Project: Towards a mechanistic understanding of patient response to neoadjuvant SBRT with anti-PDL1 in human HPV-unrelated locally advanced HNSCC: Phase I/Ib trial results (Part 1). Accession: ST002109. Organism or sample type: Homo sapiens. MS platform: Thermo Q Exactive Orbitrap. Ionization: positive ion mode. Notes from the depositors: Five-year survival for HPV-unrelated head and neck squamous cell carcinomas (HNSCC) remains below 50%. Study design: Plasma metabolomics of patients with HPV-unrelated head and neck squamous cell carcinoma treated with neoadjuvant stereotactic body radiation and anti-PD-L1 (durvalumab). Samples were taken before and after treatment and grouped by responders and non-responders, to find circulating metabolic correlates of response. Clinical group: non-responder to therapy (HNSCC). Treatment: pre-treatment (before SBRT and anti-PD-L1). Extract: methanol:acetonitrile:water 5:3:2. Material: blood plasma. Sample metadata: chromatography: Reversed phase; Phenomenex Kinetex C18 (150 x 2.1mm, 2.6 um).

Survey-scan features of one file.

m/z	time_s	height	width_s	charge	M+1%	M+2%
183.996	42	4.1e4	8	-	-	-
100.989	43	1.1e5	4	-	-	-
75.045	43	8.4e4	7	-	-	-
158.981	43	5.7e4	6	-	-	-
177.958	43	5.3e4	4	-	-	-
113.108	43	4.8e4	4	-	-	-
115.958	43	4.8e4	3	-	-	-
141.055	43	4.5e4	63	-	-	-
218.984	43	2.5e5	5	-	-	-
129.055	43	2.3e5	19	-	-	-
90.092	43	1.6e5	44	-	-	-
385.980	43	1.5e5	4	-	-	-
87.081	43	8.8e4	52	-	-	-
198.010	43	8.8e4	4	-	-	-
325.977	43	8.7e4	4	-	-	-
116.011	43	8.1e4	4	-	-	-
212.043	43	7.4e4	3	-	-	-
407.962	43	7.1e4	3	-	-	-
275.934	43	7.0e4	3	-	-	-
241.216	43	6.7e4	65	-	-	-
267.012	43	6.0e4	3	-	-	-
274.092	43	5.6e4	4	-	-	-
210.062	43	4.9e4	3	-	-	-
171.138	43	4.6e4	62	-	-	-
218.943	43	4.5e4	3	-	-	-
292.102	43	4.1e4	2	-	-	-
228.232	43	3.9e4	63	-	-	-
128.082	43	3.8e4	48	-	-	-
171.005	43	3.7e4	4	-	-	-
145.041	43	3.7e4	58	-	-	-
463.130	43	3.0e5	67	-	-	-
323.980	43	3.0e5	4	-	-	-
205.082	43	2.7e5	6	-	-	-
263.123	43	2.1e5	4	-	-	-
355.070	43	1.9e5	38	-	-	-
205.118	43	1.6e5	5	-	-	-
154.086	43	1.5e5	68	-	-	-
187.071	43	9.2e4	4	-	-	-
108.045	43	9.1e4	66	-	-	-
288.004	43	7.4e4	4	-	-	-
593.157	43	7.2e4	9	-	-	-
281.051	43	6.8e4	19	-	-	-
195.968	43	6.6e4	4	-	-	-
158.154	43	6.2e4	21	-	-	-
269.211	43	6.1e4	43	-	-	-
183.138	43	5.3e4	61	-	-	-
667.176	43	4.8e4	9	-	-	-
338.901	43	4.6e4	3	-	-	-
391.284	43	4.6e4	62	-	-	-
150.038	43	4.1e4	5	-	-	-
121.040	43	3.8e4	2	-	-	-
196.126	43	3.7e4	7	-	-	-
138.066	43	3.7e4	57	-	-	-
154.123	43	3.3e4	6	-	-	-
201.984	44	2.8e5	4	-	-	-
224.063	44	1.8e5	68	-	-	-
359.957	44	1.3e5	4	-	-	-
283.263	44	1.1e5	67	-	-	-
519.139	44	1.0e5	10	-	-	-
361.954	44	7.5e4	4	-	-	-
116.995	44	6.2e4	4	-	-	-
139.112	44	5.7e4	65	-	-	-
144.138	44	5.3e4	13	-	-	-
196.961	44	4.5e4	3	-	-	-
85.040	44	4.0e4	59	-	-	-
269.247	44	3.6e4	5	-	-	-
112.062	44	3.3e4	14	-	-	-
213.148	44	3.3e4	11	-	-	-
521.118	44	3.3e4	3	-	-	-
161.081	44	3.1e4	6	-	-	-
143.034	44	3.1e5	68	-	-	-
445.120	44	2.1e5	53	1	37	19
373.160	44	2.1e5	4	-	-	-
165.031	44	2.0e5	67	-	-	-
129.046	44	1.8e5	66	-	-	-
293.097	44	1.6e5	3	-	-	-
255.232	44	1.1e5	66	-	-	-
160.060	44	8.5e4	8	-	-	-
141.014	44	6.1e4	4	-	-	-
337.996	44	5.4e4	8	-	-	-
120.012	44	4.7e4	4	-	-	-
112.067	44	4.1e4	15	-	-	-
89.072	44	4.0e4	9	-	-	-
209.154	44	3.7e4	59	-	-	-
150.027	44	3.6e4	7	-	-	-
137.071	44	3.3e4	7	-	-	-
215.164	44	3.0e4	4	-	-	-
84.056	44	1.9e5	68	-	-	-
299.079	44	8.0e4	30	-	-	-
137.060	44	5.3e4	64	-	-	-
317.055	44	5.2e4	2	-	-	-
100.022	44	4.1e4	2	-	-	-
360.150	44	3.8e4	4	-	-	-
227.164	44	3.3e4	50	-	-	-
128.042	45	9.5e4	64	-	-	-
594.158	45	4.6e4	8	-	-	-
406.138	45	3.9e4	3	-	-	-
520.139	45	3.8e4	7	-	-	-
77.043	45	2.4e4	6	-	-	-
315.079	45	1.4e5	4	-	-	-
187.133	45	3.4e4	53	-	-	-
201.148	45	2.7e4	3	-	-	-
109.076	46	2.4e4	3	-	-	-
117.103	46	9.2e4	10	-	-	-
215.066	47	6.0e4	5	-	-	-
192.032	47	4.1e4	5	-	-	-
364.065	47	2.9e4	3	-	-	-
99.092	47	2.3e4	2	-	-	-
338.050	48	9.6e4	4	-	-	-
713.066	48	8.6e4	4	-	-	-
715.063	48	7.4e4	4	-	-	-
711.069	48	6.9e4	4	-	-	-
340.047	48	6.1e4	4	-	-	-
717.060	48	4.5e4	4	-	-	-
149.027	48	4.4e4	4	-	-	-
343.005	48	4.0e4	4	-	-	-
709.072	48	3.8e4	3	-	-	-
285.047	48	3.5e4	3	-	-	-
129.091	48	2.4e4	2	-	-	-
177.043	48	5.6e4	4	-	-	-
179.040	48	5.5e4	4	-	-	-
336.053	48	4.4e4	3	-	-	-
73.029	48	3.4e4	54	-	-	-
81.071	49	5.5e4	62	-	-	-
119.049	49	3.7e4	7	-	-	-
181.999	49	3.5e4	3	-	-	-
107.086	49	3.0e4	5	-	-	-
169.097	49	2.6e5	4	-	-	-
349.054	49	2.4e5	7	-	-	-
133.968	49	5.3e4	5	-	-	-
371.036	49	5.0e4	5	-	-	-
115.958	49	4.2e4	5	-	-	-
192.069	49	3.2e4	2	-	-	-
174.995	49	3.0e4	8	-	-	-
155.107	50	1.1e5	68	-	-	-
174.034	50	6.6e4	5	-	-	-
220.954	50	5.2e4	6	-	-	-
202.107	50	3.3e4	45	-	-	-
212.092	50	3.2e4	27	-	-	-
134.060	50	2.4e4	4	-	-	-
137.079	50	3.5e4	7	-	-	-
140.987	50	3.3e4	2	-	-	-
205.029	51	9.1e4	3	-	-	-
159.084	51	9.0e4	59	-	-	-
176.030	51	5.6e4	6	-	-	-
173.117	51	5.1e4	61	-	-	-
197.154	51	4.3e4	61	-	-	-
147.044	51	4.1e4	7	-	-	-
82.066	51	3.6e4	23	-	-	-
159.065	51	3.4e4	36	-	-	-
180.950	51	3.0e4	3	-	-	-
101.035	51	2.9e4	52	-	-	-
165.055	51	3.0e5	7	1	13	-
279.159	51	2.8e5	67	-	-	-
193.034	51	2.0e5	4	-	-	-
117.055	51	1.3e5	65	-	-	-
383.982	51	1.2e5	8	-	-	-
172.956	51	1.2e5	9	-	-	-
109.102	51	1.1e5	69	-	-	-
214.003	51	1.0e5	11	-	-	-
236.998	51	1.0e5	4	-	-	-
702.213	51	1.0e5	65	-	-	-
158.081	51	9.5e4	68	-	-	-
189.959	51	9.5e4	9	-	-	-
141.091	51	9.4e4	67	-	-	-
127.075	51	8.3e4	25	-	-	-
465.127	51	7.9e4	65	-	-	-
230.983	51	7.4e4	6	-	-	-
281.922	51	7.3e4	3	-	-	-
168.013	51	7.0e4	12	-	-	-
171.102	51	6.5e4	65	-	-	-
230.990	51	6.2e4	3	-	-	-
168.077	51	6.1e4	66	-	-	-
202.029	51	5.8e4	6	-	-	-
199.169	51	5.2e4	64	-	-	-
147.065	51	4.8e4	63	-	-	-
382.989	51	4.7e4	8	-	-	-
87.056	51	4.7e4	51	-	-	-
207.033	51	4.6e4	60	-	-	-
196.154	51	4.3e4	31	-	-	-
233.982	51	4.2e4	3	-	-	-
201.076	51	4.2e4	57	-	-	-
155.081	51	4.1e4	34	-	-	-
185.081	51	3.8e4	53	-	-	-
133.050	51	3.4e4	52	-	-	-
97.534	51	3.3e4	3	-	-	-
185.092	51	3.0e4	13	-	-	-
242.982	51	2.0e5	7	-	-	-
480.157	51	1.8e5	11	1	37	24
129.018	51	1.6e5	5	-	-	-
147.029	51	1.6e5	5	-	-	-
229.155	51	1.4e5	9	-	-	-
175.024	51	1.3e5	3	-	-	-
464.131	51	1.3e5	67	-	-	-
332.119	51	9.6e4	14	-	-	-
302.019	51	9.2e4	12	-	-	-
315.093	51	9.0e4	22	-	-	-
139.003	51	6.1e4	5	-	-	-
335.977	51	5.7e4	3	-	-	-
406.138	51	5.3e4	13	-	-	-
149.953	51	5.3e4	16	-	-	-
167.963	51	4.4e4	17	-	-	-
199.046	51	4.2e4	10	-	-	-
137.096	51	3.9e4	62	-	-	-
157.013	51	3.8e4	3	-	-	-
219.966	51	3.7e4	6	-	-	-
174.957	51	3.5e4	9	-	-	-
149.940	51	3.5e4	5	-	-	-
81.034	51	3.4e4	45	-	-	-
174.953	51	3.4e4	9	-	-	-
520.139	51	3.3e4	39	-	-	-
332.206	51	3.3e4	6	-	-	-
141.102	51	3.1e4	9	-	-	-
357.066	51	3.0e4	4	-	-	-
150.091	51	2.6e4	3	-	-	-
128.951	52	2.9e5	52	-	-	-
299.062	52	1.1e5	66	-	-	-
298.082	52	9.8e4	30	-	-	-
190.979	52	9.3e4	14	-	-	-
162.058	52	7.6e4	13	-	-	-
225.043	52	6.6e4	65	-	-	-
443.986	52	5.7e4	12	-	-	-
435.170	52	5.2e4	9	-	-	-
291.951	52	3.9e4	7	-	-	-
166.943	52	3.5e4	6	-	-	-
140.071	52	9.6e4	57	-	-	-
196.097	52	4.0e4	23	-	-	-
194.975	52	4.0e4	9	-	-	-
151.950	53	3.0e4	10	-	-	-
190.987	53	6.2e4	14	-	-	-
107.071	53	3.8e4	59	-	-	-
159.102	53	2.5e4	3	-	-	-
434.169	54	1.7e5	52	-	-	-
105.111	54	1.0e5	6	-	-	-
192.976	54	6.4e4	11	-	-	-
109.076	54	3.7e4	14	-	-	-
411.093	54	3.6e4	5	-	-	-
183.065	54	3.4e4	10	-	-	-
241.154	54	3.4e4	7	-	-	-
130.159	54	2.9e4	3	-	-	-
146.961	55	3.7e4	41	-	-	-
87.045	55	1.2e5	65	-	-	-
73.533	55	3.8e4	7	-	-	-
196.008	55	3.2e4	10	-	-	-
100.012	55	3.0e4	5	-	-	-
197.117	56	2.7e4	7	-	-	-
225.185	56	3.3e4	22	-	-	-
224.128	56	2.8e4	3	-	-	-
167.081	56	2.8e4	7	-	-	-
253.216	56	2.7e4	6	-	-	-
241.179	56	2.5e4	2	-	-	-
667.176	57	3.2e4	15	-	-	-
119.082	57	3.1e4	4	-	-	-
172.169	57	2.7e4	6	-	-	-
161.081	58	4.8e4	24	-	-	-
120.981	58	3.1e4	4	-	-	-
115.095	58	2.8e4	9	-	-	-
166.943	58	2.8e4	4	-	-	-
121.040	58	2.6e4	3	-	-	-
133.102	58	2.1e4	4	-	-	-
113.024	58	4.1e4	58	-	-	-
147.113	58	2.9e4	13	-	-	-
149.940	58	2.5e4	5	-	-	-
163.112	58	2.3e4	3	-	-	-
73.066	58	3.1e4	12	-	-	-
244.998	58	2.9e4	6	-	-	-
447.106	59	3.1e4	2	-	-	-
117.074	59	2.9e4	13	-	-	-
155.974	59	2.8e4	5	-	-	-
135.080	59	7.5e4	65	-	-	-
262.038	59	7.4e4	6	-	-	-
226.084	59	4.5e4	9	-	-	-
121.101	59	3.4e4	40	-	-	-
77.043	59	2.1e4	2	-	-	-
237.221	60	2.8e4	5	-	-	-
153.066	61	2.1e5	15	-	-	-
141.959	61	1.4e5	53	-	-	-
218.139	61	1.3e5	5	-	-	-
114.972	61	1.1e5	52	-	-	-
153.998	61	9.9e4	26	-	-	-
139.988	61	7.8e4	55	-	-	-
205.086	61	6.6e4	56	-	-	-
157.122	61	5.0e4	63	-	-	-
299.258	61	4.8e4	32	-	-	-
538.146	61	4.5e4	56	-	-	-
359.028	61	3.1e4	5	-	-	-
125.024	61	3.0e4	9	-	-	-
595.136	61	3.0e4	4	-	-	-
148.088	61	3.0e4	13	-	-	-
112.062	61	3.0e4	5	-	-	-
211.133	61	2.6e4	2	-	-	-
613.163	61	2.6e4	3	-	-	-
269.107	61	2.5e4	2	-	-	-
100.012	61	2.5e4	2	-	-	-
179.107	61	2.4e4	4	-	-	-
281.247	61	2.4e4	3	-	-	-
110.009	61	3.9e4	49	-	-	-
109.029	61	3.8e4	56	-	-	-
199.108	61	3.0e4	18	-	-	-
241.179	61	2.8e4	4	-	-	-
118.032	61	2.3e4	3	-	-	-
119.086	61	2.2e4	5	-	-	-
201.148	62	2.5e4	12	-	-	-
120.045	62	7.2e4	9	-	-	-
357.066	62	3.0e4	14	-	-	-
103.087	62	2.7e4	2	-	-	-
83.537	62	2.5e4	7	-	-	-
195.076	62	3.0e4	8	-	-	-
129.091	63	3.0e4	17	-	-	-
167.055	64	2.3e5	61	-	-	-
149.045	64	1.2e5	62	-	-	-
253.216	64	3.2e4	3	-	-	-
159.102	64	2.7e4	12	-	-	-
183.113	64	2.7e4	3	-	-	-
269.107	64	2.6e4	6	-	-	-
77.043	64	2.4e4	2	-	-	-
116.972	64	2.2e4	7	-	-	-
141.983	64	5.4e4	53	-	-	-
447.117	64	3.6e4	33	-	-	-
594.158	64	3.2e4	4	-	-	-
133.101	64	2.7e4	9	-	-	-
172.170	64	2.6e4	17	-	-	-
269.247	64	2.5e4	13	-	-	-
163.112	64	2.4e4	2	-	-	-
179.107	64	2.4e4	2	-	-	-
198.097	65	2.8e4	9	-	-	-
89.072	65	2.5e4	7	-	-	-
95.086	65	7.0e4	66	-	-	-
69.034	65	5.0e4	59	-	-	-
111.541	65	2.2e4	2	-	-	-
129.055	65	1.6e5	4	-	-	-
199.029	67	6.0e4	54	-	-	-
116.053	67	4.8e4	60	-	-	-
100.012	67	3.1e4	10	-	-	-
130.159	67	3.0e4	37	-	-	-
109.065	67	2.9e4	23	-	-	-
155.974	67	2.7e4	14	-	-	-
113.964	67	2.7e5	54	-	-	-
129.055	67	1.8e5	4	-	-	-
98.513	67	1.7e5	56	-	-	-
99.056	67	1.5e5	65	-	-	-
322.077	67	1.0e5	6	-	-	-
271.227	67	8.5e4	66	-	-	-
126.972	67	6.9e4	52	-	-	-
97.029	67	6.2e4	62	-	-	-
115.964	67	5.7e4	51	-	-	-
384.122	67	3.3e4	7	-	-	-
143.082	67	2.8e4	4	-	-	-
193.122	67	2.5e4	9	-	-	-
263.149	67	2.5e4	6	-	-	-
174.076	67	2.5e4	7	-	-	-
70.030	67	4.4e4	10	-	-	-
241.180	67	3.2e4	5	-	-	-
216.123	67	2.9e4	12	-	-	-
125.024	67	2.6e4	2	-	-	-
388.135	68	3.6e4	7	-	-	-
613.163	68	2.4e4	7	-	-	-
96.962	68	2.4e4	5	-	-	-
95.050	68	2.3e4	8	-	-	-
237.221	68	3.0e4	8	-	-	-
232.154	68	2.6e4	4	-	-	-
153.091	69	8.4e4	66	-	-	-
366.058	69	8.0e4	6	-	-	-
185.154	69	3.8e4	60	-	-	-
374.098	69	3.1e4	21	-	-	-
150.091	69	2.7e4	20	-	-	-
200.201	69	2.3e4	6	-	-	-
372.067	69	5.1e4	9	-	-	-
331.284	69	2.9e4	8	-	-	-
113.108	69	2.6e4	11	-	-	-
118.032	69	2.5e4	3	-	-	-
105.091	70	3.0e4	21	-	-	-
94.547	70	2.5e4	2	-	-	-
100.033	71	2.4e4	2	-	-	-
154.123	71	2.1e4	2	-	-	-
129.055	71	1.6e5	3	-	-	-
594.158	71	2.9e4	5	-	-	-
167.081	71	2.4e4	4	-	-	-
111.064	71	2.3e4	7	-	-	-
102.014	73	4.2e4	46	-	-	-
237.221	73	2.5e4	10	-	-	-
211.133	73	2.5e4	6	-	-	-
208.097	73	2.3e4	3	-	-	-
174.128	73	2.2e4	6	-	-	-
167.090	73	2.6e5	21	-	-	-
148.018	73	1.9e5	49	-	-	-
79.019	73	1.8e5	51	-	-	-
125.071	73	1.4e5	68	-	-	-
185.983	73	5.6e4	52	-	-	-
235.092	73	3.3e4	3	-	-	-
436.166	73	2.7e4	10	-	-	-
119.082	73	2.7e4	9	-	-	-
359.028	73	2.5e4	2	-	-	-
148.088	73	2.5e4	8	-	-	-
179.107	73	2.5e4	11	-	-	-
730.244	73	2.4e4	3	-	-	-
225.148	73	2.2e4	4	-	-	-
171.065	73	2.2e4	4	-	-	-
131.049	73	3.1e4	18	-	-	-
241.179	73	2.6e4	22	-	-	-
